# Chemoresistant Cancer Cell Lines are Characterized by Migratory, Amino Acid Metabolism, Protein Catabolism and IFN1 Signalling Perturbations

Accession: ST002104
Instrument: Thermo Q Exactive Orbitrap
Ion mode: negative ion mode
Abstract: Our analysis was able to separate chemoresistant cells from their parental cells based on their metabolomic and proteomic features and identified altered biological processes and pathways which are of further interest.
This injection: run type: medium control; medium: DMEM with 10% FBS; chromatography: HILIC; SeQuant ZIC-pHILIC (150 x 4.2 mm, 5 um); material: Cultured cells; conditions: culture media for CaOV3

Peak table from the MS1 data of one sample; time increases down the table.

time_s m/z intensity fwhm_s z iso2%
1708 290.013 4.2e5 131 - -
1715 95.951 3.2e5 22 - -
1716 205.864 4.9e5 5 - -
1716 205.794 4.3e5 5 - -
1716 203.866 3.7e5 6 - -
1720 210.863 1.7e6 114 - -
1721 123.929 4.5e5 72 - -
1721 203.802 3.8e5 5 - -
1722 169.873 4.3e5 87 - -
1723 203.808 3.2e5 27 - -
1723 207.850 2.6e5 14 - -
1724 139.917 3.4e5 12 - -
1724 292.010 2.8e5 59 - -
1725 212.861 1.7e6 104 - -
1725 205.864 4.8e5 13 - -
1725 203.866 4.0e5 13 - -
1726 121.931 8.3e5 92 - -
1726 287.762 6.8e5 56 - -
1726 340.728 5.2e5 77 - -
1726 205.805 3.9e5 25 - -
1727 336.732 5.3e5 59 - -
1727 205.858 4.4e5 43 - -
1728 256.800 1.7e6 99 - -
1728 320.720 5.0e5 77 - -
1728 121.950 2.6e5 69 - -
1730 260.796 1.2e6 83 - -
1731 205.794 2.8e5 5 - -
1733 119.951 5.3e5 95 - -
1734 204.848 2.6e5 63 - -
1735 180.864 1.3e6 91 - -
1735 338.730 8.1e5 75 - -
1735 205.869 2.6e5 8 - -
1736 400.652 7.3e5 83 - -
1737 258.798 2.4e6 100 - -
1737 402.650 6.9e5 64 - -
1738 203.860 3.5e5 25 - -
1741 230.853 2.4e6 64 - -
1741 283.766 5.7e5 63 - -
1742 232.851 2.2e6 64 - -
1742 188.870 4.6e5 35 - -
1743 322.718 3.9e5 36 - -
1744 141.920 2.3e6 142 - -
1744 143.919 1.1e6 122 - -
1744 207.850 2.7e5 12 - -
1746 203.803 3.7e5 4 - -
1746 187.839 3.2e5 35 - -
1747 307.726 8.8e5 120 - -
1747 319.785 2.6e5 56 - -
1749 285.764 9.0e5 68 - -
1749 203.818 5.9e5 48 - -
1749 203.797 3.9e5 10 - -
1749 275.838 3.3e5 70 - -
1750 205.816 6.3e5 61 - -
1750 234.849 5.8e5 51 - -
1750 374.697 5.2e5 80 - -
1750 376.695 4.7e5 47 - -
1750 277.836 3.0e5 76 - -
1751 252.815 4.1e5 61 - -
1752 205.794 4.9e5 6 - -
1752 404.648 2.8e5 64 - -
1756 207.850 2.6e5 11 - -
1757 171.871 4.1e5 79 - -
1758 214.859 4.2e5 105 - -
1758 205.806 4.1e5 23 - -
1758 248.819 9.0e5 86 - -
1758 203.808 3.2e5 24 - -
1764 301.732 1.5e6 126 - -
1764 250.817 9.7e5 83 - -
1765 205.858 4.2e5 14 - -
1765 232.825 3.9e5 58 - -
1765 280.795 3.5e5 84 - -
1765 321.784 3.4e5 63 - -
1765 203.860 3.3e5 11 - -
1766 205.848 7.3e5 119 - -
1766 203.850 5.7e5 107 - -
1766 205.795 3.5e5 6 - -
1769 398.654 5.2e5 69 - -
1770 139.897 3.2e5 63 - -
1773 205.800 4.2e5 9 - -
1773 203.802 3.8e5 13 - -
1773 189.837 3.1e5 108 - -
1773 207.850 2.8e5 20 - -
1775 228.829 6.9e5 150 - -
1775 205.868 3.2e5 7 - -
1776 205.805 3.6e5 10 - -
1781 203.860 2.6e5 5 - -
1782 186.905 8.8e5 107 - -
1788 205.864 5.4e5 7 - -
1788 203.866 4.1e5 7 - -
1788 205.806 3.9e5 28 - -
1788 203.808 2.8e5 10 - -
1790 205.794 3.3e5 7 - -
1792 188.903 3.9e5 56 - -
1794 203.860 2.9e5 14 - -
1796 205.858 3.4e5 10 - -
1798 205.868 4.0e5 8 - -
1798 203.869 4.0e5 9 - -
1799 396.658 5.3e5 97 - -
1799 390.665 4.4e5 31 - -
1799 205.800 4.3e5 6 - -
